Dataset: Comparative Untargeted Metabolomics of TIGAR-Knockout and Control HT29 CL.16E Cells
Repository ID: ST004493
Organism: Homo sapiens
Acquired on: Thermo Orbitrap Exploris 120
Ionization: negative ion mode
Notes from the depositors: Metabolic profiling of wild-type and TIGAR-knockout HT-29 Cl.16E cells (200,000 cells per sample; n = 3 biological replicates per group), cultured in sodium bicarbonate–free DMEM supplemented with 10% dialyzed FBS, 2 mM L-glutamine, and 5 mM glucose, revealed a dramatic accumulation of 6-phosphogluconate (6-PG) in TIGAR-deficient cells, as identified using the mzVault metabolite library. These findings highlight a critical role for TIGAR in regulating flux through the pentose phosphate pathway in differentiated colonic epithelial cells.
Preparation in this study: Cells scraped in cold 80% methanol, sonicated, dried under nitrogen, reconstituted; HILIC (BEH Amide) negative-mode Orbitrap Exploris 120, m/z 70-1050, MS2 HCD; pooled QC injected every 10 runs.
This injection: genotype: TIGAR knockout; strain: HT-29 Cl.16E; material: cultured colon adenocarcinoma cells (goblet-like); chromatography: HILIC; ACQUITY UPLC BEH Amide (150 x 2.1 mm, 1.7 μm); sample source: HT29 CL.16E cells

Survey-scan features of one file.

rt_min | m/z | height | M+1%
5.99 | 671.056 | 6.7e5 | 41
6.00 | 272.089 | 4.3e6 | 11
6.00 | 597.511 | 1.3e6 | 95
6.00 | 864.643 | 8.9e5 | 70
6.00 | 924.616 | 8.8e5 | 58
6.00 | 588.527 | 5.3e5 | 49
6.00 | 203.082 | 5.2e5 | -
6.00 | 634.115 | 5.0e5 | 51
6.00 | 306.067 | 3.1e6 | 23
6.00 | 875.627 | 2.5e6 | 83
6.00 | 254.078 | 8.0e5 | -
6.00 | 835.534 | 7.7e5 | 60
6.01 | 618.540 | 3.3e6 | 38
6.01 | 823.049 | 2.3e6 | 74
6.01 | 338.049 | 2.2e6 | 11
6.01 | 580.543 | 1.3e6 | 66
6.01 | 883.022 | 8.6e5 | 78
6.01 | 610.113 | 6.5e5 | -
6.01 | 834.034 | 2.7e6 | 83
6.01 | 183.967 | 1.7e6 | 11
6.01 | 562.906 | 1.4e6 | 12
6.01 | 633.113 | 1.2e6 | -
6.01 | 88.040 | 1.2e6 | -
6.01 | 128.035 | 1.0e6 | -
6.01 | 203.087 | 9.5e5 | -
6.01 | 586.527 | 5.2e5 | 57
6.01 | 782.957 | 6.6e5 | -
6.01 | 845.025 | 5.2e5 | 76
6.02 | 284.978 | 4.2e6 | 22
6.02 | 558.911 | 8.5e5 | -
6.02 | 883.523 | 7.0e5 | 97
6.02 | 545.432 | 5.8e5 | 22
6.02 | 278.952 | 5.7e5 | -
6.02 | 410.914 | 4.5e6 | 20
6.02 | 549.940 | 2.9e6 | -
6.02 | 530.959 | 9.8e5 | 33
6.02 | 264.976 | 6.2e5 | -
6.02 | 285.977 | 5.7e5 | -
6.02 | 346.055 | 5.1e5 | -
6.02 | 311.469 | 5.0e5 | -
6.03 | 264.474 | 4.5e6 | -
6.03 | 792.441 | 1.9e6 | 64
6.03 | 312.464 | 1.5e6 | -
6.03 | 543.934 | 9.5e5 | 24
6.03 | 1034.953 | 8.5e5 | 63
6.03 | 466.002 | 7.7e5 | 25
6.03 | 623.946 | 6.6e5 | -
6.03 | 539.450 | 5.8e5 | 89
6.03 | 567.938 | 5.0e5 | -
6.03 | 781.456 | 2.3e6 | 68
6.03 | 112.961 | 1.9e6 | -
6.03 | 89.024 | 8.7e5 | -
6.03 | 587.979 | 7.1e5 | -
6.03 | 841.429 | 6.6e5 | 79
6.03 | 535.947 | 4.9e5 | 47
6.04 | 576.946 | 2.9e6 | 53
6.04 | 543.434 | 6.5e5 | 33
6.04 | 573.963 | 1.7e6 | 26
6.04 | 587.937 | 6.9e5 | 65
6.04 | 550.942 | 6.3e5 | -
6.05 | 627.932 | 1.0e6 | -
6.05 | 647.917 | 1.0e6 | 23
6.05 | 842.429 | 5.8e5 | 62
6.05 | 538.949 | 1.0e6 | -
6.05 | 723.912 | 9.3e5 | -
6.06 | 95.980 | 1.1e6 | -
6.06 | 194.906 | 1.5e6 | -
6.06 | 236.903 | 1.1e6 | -
6.06 | 254.913 | 8.9e5 | -
6.06 | 164.955 | 2.8e6 | -
6.06 | 136.965 | 8.0e5 | -
6.07 | 619.491 | 7.7e5 | 56
6.07 | 168.043 | 2.9e6 | -
6.07 | 809.000 | 1.1e6 | 38
6.08 | 689.055 | 3.6e6 | 18
6.08 | 112.052 | 2.4e6 | -
6.08 | 225.065 | 4.3e6 | -
6.08 | 872.120 | 1.2e6 | 31
6.08 | 794.211 | 6.7e5 | 34
6.09 | 894.090 | 2.7e6 | 44
6.09 | 152.012 | 7.2e5 | -
6.09 | 904.207 | 5.2e5 | 68
6.10 | 463.101 | 2.6e6 | 11
6.10 | 365.124 | 2.4e6 | 13
6.10 | 829.234 | 1.9e6 | 25
6.10 | 427.125 | 1.7e6 | 14
6.10 | 95.962 | 1.7e6 | -
6.10 | 644.179 | 1.0e6 | 22
6.10 | 461.112 | 1.0e6 | 18
6.10 | 594.197 | 7.3e5 | 21
6.10 | 618.623 | 5.0e5 | 49
6.10 | 445.091 | 4.1e6 | 10
6.10 | 646.168 | 4.1e6 | 19
6.10 | 591.197 | 4.0e6 | 18
6.10 | 122.985 | 3.4e6 | -
6.10 | 914.323 | 2.0e6 | 27
6.10 | 228.064 | 1.7e6 | 8
6.10 | 774.263 | 1.4e6 | 28
6.10 | 489.117 | 1.1e6 | 13
6.10 | 1012.299 | 8.4e5 | 26
6.10 | 570.173 | 7.9e5 | 23
6.10 | 449.107 | 7.2e5 | -
6.10 | 408.130 | 6.4e5 | -
6.10 | 710.156 | 6.3e5 | 45
6.10 | 613.179 | 5.7e5 | -
6.10 | 827.245 | 5.7e5 | 32
6.11 | 306.052 | 2.9e6 | 10
6.11 | 173.009 | 1.4e6 | 8
6.11 | 278.047 | 1.3e6 | -
6.11 | 123.993 | 9.8e5 | -
6.11 | 98.974 | 7.2e5 | -
6.11 | 242.944 | 6.2e5 | -
6.11 | 812.674 | 6.1e5 | 41
6.11 | 218.035 | 6.0e5 | -
6.11 | 485.149 | 5.2e5 | -
6.11 | 112.052 | 2.3e6 | -
6.11 | 133.014 | 1.7e6 | 7
6.11 | 302.083 | 7.1e5 | -
6.11 | 146.046 | 6.5e5 | -
6.11 | 115.004 | 5.0e5 | -
6.12 | 387.117 | 3.3e6 | 13
6.12 | 132.030 | 5.7e5 | -
6.13 | 112.052 | 2.6e6 | -
6.14 | 225.065 | 3.9e6 | -
6.14 | 111.020 | 1.4e6 | -
6.14 | 173.009 | 1.3e6 | -
6.14 | 246.970 | 7.4e5 | -
6.15 | 678.012 | 1.2e6 | 34
6.15 | 521.983 | 5.9e5 | -
6.15 | 656.043 | 4.8e5 | -
6.15 | 618.097 | 6.1e5 | 17
6.16 | 494.946 | 2.7e6 | 16
6.16 | 849.093 | 8.7e5 | 20
6.16 | 414.980 | 5.6e5 | 25
6.16 | 666.027 | 2.9e6 | 16
6.16 | 871.062 | 1.9e6 | 34
6.16 | 472.977 | 1.8e6 | 10
6.16 | 252.960 | 1.4e6 | -
6.17 | 392.903 | 5.1e6 | 12
6.17 | 402.995 | 3.4e6 | -
6.17 | 134.047 | 2.3e6 | -
6.17 | 785.973 | 8.2e5 | 32
6.17 | 516.445 | 6.3e5 | 60
6.17 | 111.020 | 5.3e6 | 5
6.17 | 522.941 | 3.0e6 | 19
6.17 | 410.914 | 2.3e6 | 15
6.17 | 526.913 | 8.9e5 | 26
6.18 | 493.946 | 1.9e6 | -
6.18 | 596.463 | 8.5e5 | 47
6.18 | 442.975 | 5.1e5 | 24
6.18 | 273.465 | 1.8e6 | 24
6.18 | 547.936 | 1.8e6 | -
6.18 | 505.431 | 1.0e6 | 28
6.18 | 95.980 | 1.0e6 | -
6.18 | 182.967 | 7.9e5 | -
6.18 | 300.950 | 7.7e5 | 22
6.18 | 550.936 | 5.3e5 | -
6.19 | 194.906 | 1.8e6 | -
6.19 | 602.908 | 1.6e6 | 24
6.19 | 174.947 | 1.4e6 | -
6.19 | 494.447 | 6.3e5 | -
6.19 | 515.436 | 5.8e5 | 30
6.19 | 380.916 | 5.1e5 | -
6.20 | 112.961 | 1.7e6 | -
6.20 | 726.035 | 7.6e5 | 30
6.20 | 585.975 | 5.7e5 | -
6.20 | 505.459 | 5.2e5 | -
6.21 | 111.009 | 6.3e6 | -
6.21 | 95.980 | 1.2e6 | -
6.21 | 542.928 | 7.0e5 | -
6.21 | 542.969 | 2.9e6 | 20
6.21 | 525.942 | 2.1e6 | 21
6.21 | 134.047 | 2.0e6 | -
6.21 | 503.973 | 1.9e6 | -
6.21 | 524.958 | 1.8e6 | 16
6.21 | 502.989 | 1.7e6 | -
6.21 | 520.999 | 1.2e6 | -
6.22 | 154.975 | 1.7e6 | -
6.22 | 306.040 | 9.5e5 | 17
6.22 | 606.074 | 5.2e5 | -
6.23 | 88.040 | 9.3e5 | -
6.24 | 112.961 | 1.7e6 | -
6.24 | 173.009 | 1.6e6 | -
6.24 | 609.082 | 1.1e6 | -
6.25 | 372.960 | 8.0e5 | -
6.25 | 425.130 | 5.0e5 | -
6.26 | 112.961 | 1.6e6 | -
6.26 | 394.930 | 7.6e5 | -
6.26 | 443.140 | 1.1e6 | -
6.28 | 194.946 | 8.5e5 | -
6.29 | 234.914 | 6.3e6 | -
6.29 | 96.960 | 2.0e6 | -
6.29 | 112.961 | 1.7e6 | -
6.29 | 320.882 | 1.2e6 | 14
6.29 | 138.980 | 5.2e5 | -
6.30 | 112.052 | 2.3e6 | -
6.30 | 196.895 | 1.9e6 | -
6.30 | 314.880 | 1.7e6 | -
6.30 | 374.846 | 8.9e5 | -
6.30 | 236.903 | 3.1e6 | -
